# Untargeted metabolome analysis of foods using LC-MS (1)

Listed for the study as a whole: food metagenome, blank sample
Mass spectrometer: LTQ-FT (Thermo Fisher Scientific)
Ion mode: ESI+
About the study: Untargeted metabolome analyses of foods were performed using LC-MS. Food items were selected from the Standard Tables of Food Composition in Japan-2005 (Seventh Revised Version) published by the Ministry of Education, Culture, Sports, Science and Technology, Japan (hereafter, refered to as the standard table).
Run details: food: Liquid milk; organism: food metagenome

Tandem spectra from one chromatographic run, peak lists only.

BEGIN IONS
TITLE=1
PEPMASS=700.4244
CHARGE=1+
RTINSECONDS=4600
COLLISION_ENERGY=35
297.1063 4
313.0494 19
410.7153 15
418.2054 5
463.2068 7
468.7348 7
507.3254 11
595.4650 25
615.5715 5
639.3309 16
681.4770 6
683.3826 100
END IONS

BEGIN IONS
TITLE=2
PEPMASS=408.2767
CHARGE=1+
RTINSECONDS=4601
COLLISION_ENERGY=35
135.1392 6
213.2614 5
227.2412 11
230.2734 7
241.1702 9
265.1175 5
269.2610 13
299.1618 11
323.1914 19
337.2167 8
341.4248 31
355.1961 33
359.0379 10
364.3800 6
372.1837 10
373.0475 8
390.2245 100
391.2724 42
END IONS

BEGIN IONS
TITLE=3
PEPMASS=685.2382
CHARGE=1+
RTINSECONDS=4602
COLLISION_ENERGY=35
343.1918 100
355.3982 26
379.7539 12
391.1290 18
433.7867 54
492.2966 10
538.6210 25
564.1745 50
565.3720 16
588.7145 35
605.5043 17
643.8478 16
648.0657 20
649.0690 20
666.8703 52
667.7491 29
END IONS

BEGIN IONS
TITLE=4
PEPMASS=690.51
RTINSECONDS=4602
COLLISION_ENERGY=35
386.6221 100
672.6107 40
END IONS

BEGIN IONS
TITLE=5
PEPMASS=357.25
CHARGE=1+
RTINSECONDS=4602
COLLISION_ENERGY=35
231.1307 3
245.2880 7
263.3007 5
267.1163 3
296.7126 3
315.3097 8
321.3892 4
339.2954 100
349.2542 3
END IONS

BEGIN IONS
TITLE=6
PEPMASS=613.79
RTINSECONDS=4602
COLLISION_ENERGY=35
246.9168 27
356.0314 10
366.9774 10
450.4819 23
482.4055 34
509.0746 25
525.1696 10
533.7068 26
537.2637 14
539.1290 29
555.1944 21
567.7499 11
577.1431 76
595.3681 100
596.3185 34
611.8507 18
END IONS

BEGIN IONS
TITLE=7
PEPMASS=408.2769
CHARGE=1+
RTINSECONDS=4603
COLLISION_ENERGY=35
127.1029 96
185.1482 43
187.0285 63
191.1923 23
225.2507 35
247.0727 25
323.1830 55
324.8978 35
344.9873 38
349.3036 31
355.3094 25
358.9630 32
362.9648 36
372.2427 43
377.2663 100
388.1273 53
390.2561 34
391.2596 80
END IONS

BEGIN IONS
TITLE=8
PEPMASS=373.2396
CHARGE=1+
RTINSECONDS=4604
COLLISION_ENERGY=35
169.0971 11
211.0135 12
265.2522 4
283.8616 10
295.1213 23
299.2619 8
309.3650 18
337.3366 87
355.1764 100
END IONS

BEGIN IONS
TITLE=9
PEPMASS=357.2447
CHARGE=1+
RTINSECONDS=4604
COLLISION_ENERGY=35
134.9688 2
247.2289 10
251.2706 21
265.3062 7
270.9191 5
323.1584 3
328.1062 3
339.2667 2
341.3155 100
END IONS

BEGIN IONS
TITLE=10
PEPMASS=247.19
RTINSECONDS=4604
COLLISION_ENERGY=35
211.0273 2
229.1854 100
230.1947 3
END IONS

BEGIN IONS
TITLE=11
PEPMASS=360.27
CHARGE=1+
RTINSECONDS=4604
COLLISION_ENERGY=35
151.0995 23
163.0403 10
175.0134 8
187.0960 14
195.1622 10
205.0325 18
211.0924 15
235.0858 18
252.2501 12
265.2631 11
269.1796 18
270.1648 8
275.3371 17
293.3040 23
311.2845 10
325.3268 9
342.2592 100
343.0749 17
END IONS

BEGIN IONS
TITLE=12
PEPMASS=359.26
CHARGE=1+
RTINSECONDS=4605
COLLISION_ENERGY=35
233.2860 3
247.2995 5
251.1414 13
265.1741 10
285.0775 2
310.3538 2
330.1237 3
341.2638 100
END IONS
